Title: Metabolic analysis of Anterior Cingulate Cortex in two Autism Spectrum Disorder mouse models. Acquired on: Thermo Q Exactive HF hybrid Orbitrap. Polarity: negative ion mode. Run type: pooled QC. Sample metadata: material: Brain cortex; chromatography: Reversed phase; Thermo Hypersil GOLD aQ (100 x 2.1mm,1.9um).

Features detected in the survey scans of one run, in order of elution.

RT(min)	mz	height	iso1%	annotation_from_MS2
14.49	500.2795	1.6e7	28
14.50	116.9213	2.6e6	-
14.53	160.9360	5.7e6	-
14.59	253.2176	2.2e8	18
14.59	359.2423	1.4e6	14
14.60	413.1862	1.6e6	29
14.60	299.2598	1.3e6	19
14.61	297.2441	1.2e7	21
14.61	100.9339	2.5e6	-
14.61	239.0603	2.1e6	-
14.63	307.2286	3.4e6	20
14.63	130.9446	2.8e6	-
14.63	116.9213	2.7e6	-
14.64	123.0124	2.5e6	-	C3H7O3S-
14.64	108.9966	1.2e6	-
14.65	321.1931	1.1e7	17
14.65	335.2088	8.1e6	19
14.65	367.1983	4.0e6	22
14.65	379.2157	1.6e6	28
14.66	337.2061	1.6e7	17
14.67	381.2141	1.3e8	22
14.67	439.1263	2.9e6	39
14.68	339.2005	9.1e7	20
14.68	433.2581	6.7e6	27
14.68	432.2621	2.9e6	-
14.68	409.2364	2.4e6	24
14.68	328.3496	1.6e6	-
14.69	327.2330	1.2e9	24
14.69	283.2438	5.0e6	28
14.69	384.2132	1.6e6	-
14.70	427.1591	4.7e6	26
14.70	362.2382	2.1e6	25	C18H36NO4S-
14.70	421.1186	1.9e6	36
14.70	363.2111	1.3e6	20
14.70	303.1326	4.4e6	-
14.70	357.1699	1.3e6	-
14.71	452.2795	1.5e7	23	LPE 16:0, C21H44NO7P [M-H]-
14.72	241.2178	2.0e7	17
14.72	355.1953	1.3e6	23
14.73	304.2529	2.4e6	-
14.74	219.0278	3.0e6	-
14.74	259.2431	1.3e6	-
14.75	218.0315	3.7e6	-
14.75	304.1450	3.3e6	-
14.75	303.2328	2.4e9	21
14.75	403.1593	7.1e6	27
14.75	304.3317	4.4e6	11
14.75	385.2365	3.2e6	-
14.75	437.2505	2.9e6	23
14.75	436.2542	2.0e6	-
14.75	217.0352	1.6e6	-
14.75	174.9517	1.2e6	-
14.76	381.2324	8.2e6	26
14.76	305.0971	2.3e6	-
14.76	301.3861	2.2e6	-
14.76	483.2740	1.9e6	25
14.76	304.8379	1.9e6	26
14.76	301.6405	1.9e6	-
14.77	409.2582	8.9e6	25
14.77	408.2618	4.6e6	-
14.80	279.2333	4.3e8	20
14.80	485.2838	1.4e7	31
14.80	385.2577	2.2e6	19
14.80	299.2595	1.8e6	20
14.80	480.3113	1.3e6	33
14.81	409.2363	1.8e6	24
14.82	305.2493	3.8e6	23
14.84	478.2951	9.5e6	24
14.84	160.9360	4.8e6	-
14.85	425.2590	3.8e6	23
14.85	388.2537	2.2e6	23
14.89	329.2492	3.0e7	23	C22H34O2 [M-H]-
14.89	267.2336	2.9e7	17
14.89	469.2853	1.9e6	23
14.90	123.0123	1.8e6	-	C3H7O3S-
14.90	347.2435	1.6e6	20
14.91	435.2528	1.3e6	25
14.93	436.2844	4.8e6	24	C21H43NO6P-
14.95	336.2115	1.4e6	-
14.95	384.3128	1.2e6	28
14.96	395.2298	2.6e7	23	C18H35O9-
14.96	361.2580	3.3e6	17
14.97	255.3127	1.8e6	-
14.97	360.2615	1.5e6	-
14.98	305.2492	7.0e7	21
14.98	389.2917	1.1e7	25
14.98	255.2206	8.6e6	-
14.98	317.2509	5.1e6	19
14.98	337.2368	2.5e6	21
14.99	321.2112	1.4e7	16
14.99	256.3146	1.5e6	-
15.00	473.2837	7.0e6	34	C28H42O4P-
15.00	429.1958	4.5e6	29
15.00	455.1925	3.6e6	30
15.00	134.8951	2.1e6	-
15.00	356.1613	1.5e6	-
15.01	255.2328	1.3e9	17
15.01	389.2499	3.9e6	16
15.01	443.2808	3.1e6	32
15.01	442.2846	2.1e6	-
15.01	256.6704	1.4e6	-
15.01	253.8086	1.3e6	-
15.02	256.2239	1.2e6	-
15.02	218.0316	1.4e7	-
15.02	355.1589	6.7e6	-
15.02	388.2537	2.6e6	-
15.02	232.0474	2.0e6	-
15.02	177.0166	1.2e6	-
15.03	219.0278	1.0e7	-
15.03	261.0424	3.1e6	-
15.03	233.0435	1.4e6	-
15.04	217.0353	6.4e6	-
15.04	262.0385	5.1e6	-
15.04	153.0159	3.4e6	-
15.04	220.0272	3.3e6	7
15.04	263.0347	3.2e6	-
15.04	462.3006	2.4e6	29	C23H46NO6P [M-H]-
15.04	255.1536	2.1e6	-
15.04	216.0387	1.7e6	-
15.04	133.0097	1.5e6	-
15.04	299.2601	1.4e6	18
15.04	244.9545	1.2e6	-
15.04	116.9289	5.9e6	-
15.04	160.9359	5.5e6	-
15.04	100.9339	2.8e6	-
15.04	221.0236	2.7e6	-
15.04	152.0195	2.6e6	-
15.05	280.2652	6.2e6	-	C18H34NO-
15.05	159.9395	1.4e6	-
15.08	115.9211	2.6e7	-
15.08	116.9213	2.7e6	-
15.11	355.2648	4.8e6	25
15.13	281.1679	1.1e7	19
15.15	282.9090	1.7e6	-
15.15	279.6016	1.7e6	-
15.15	343.2666	5.6e6	20
15.15	282.2704	2.7e6	-
15.16	281.2484	1.8e9	19
15.16	363.2525	3.1e6	32
15.16	282.2374	2.0e6	-
15.16	279.8250	1.3e6	-
15.17	387.2734	6.8e6	22
15.17	342.2711	1.3e6	-
15.17	282.6829	1.3e6	-
15.18	386.2773	3.7e6	-
15.19	281.3403	3.8e6	-
15.19	480.3105	3.2e7	25
15.20	331.2647	1.6e8	25
15.20	437.2895	1.5e6	28
15.23	347.2434	1.5e6	-
15.24	365.2375	2.1e6	20	C18H37O5S-
15.24	243.2154	1.6e6	-
15.29	343.1410	1.2e6	23
15.30	269.2493	1.8e7	17
15.30	160.9360	4.8e6	-
15.33	307.2648	2.2e7	22
15.33	160.9360	4.8e6	-
15.36	123.0124	1.3e6	-
15.39	116.9213	1.9e6	-
15.39	123.0124	1.5e6	-	C3H7O3S-
15.40	464.3159	2.2e6	23
15.41	357.2808	1.6e6	26
15.43	295.2649	4.5e6	20
15.48	342.2480	1.3e6	22
15.48	417.3231	1.1e7	25
15.49	123.0124	1.9e6	2	C3H7O3S-
15.49	453.2543	1.7e6	33
15.51	308.2965	2.7e6	22
15.54	333.2807	2.2e6	25
15.54	283.3560	2.1e6	-
15.57	345.2823	3.3e6	22
15.57	388.2932	2.1e6	-
15.58	283.2641	6.3e8	20
15.58	389.2893	4.0e6	21
15.58	365.2679	1.5e6	-
15.60	283.3563	2.0e6	-
15.64	160.9360	3.6e6	-
15.66	160.9360	3.9e6	-
15.68	359.2964	2.5e6	26
15.71	116.9213	1.3e6	-
15.71	309.2803	4.8e7	22
15.74	160.9360	3.7e6	-
15.74	123.0124	1.5e6	-	C3H7O3S-
15.79	160.9360	3.7e6	-
15.79	116.9289	2.1e6	-
15.80	116.9213	1.3e6	-
15.86	123.0124	1.8e6	-	C3H7O3S-
15.92	160.9360	2.7e6	-
15.96	160.9360	2.8e6	-
16.00	160.9361	2.9e6	-
16.04	115.9211	1.2e7	-
16.04	160.9361	2.6e6	-
16.04	123.0124	2.0e6	-	C3H7O3S-
16.04	116.9213	1.3e6	-
16.06	130.9446	1.2e6	-
16.07	336.3282	1.2e6	23
16.17	335.2088	5.0e6	19
16.20	311.2964	2.5e6	19
16.23	123.0124	2.4e6	-	C3H7O3S-
16.24	160.9360	1.4e6	-
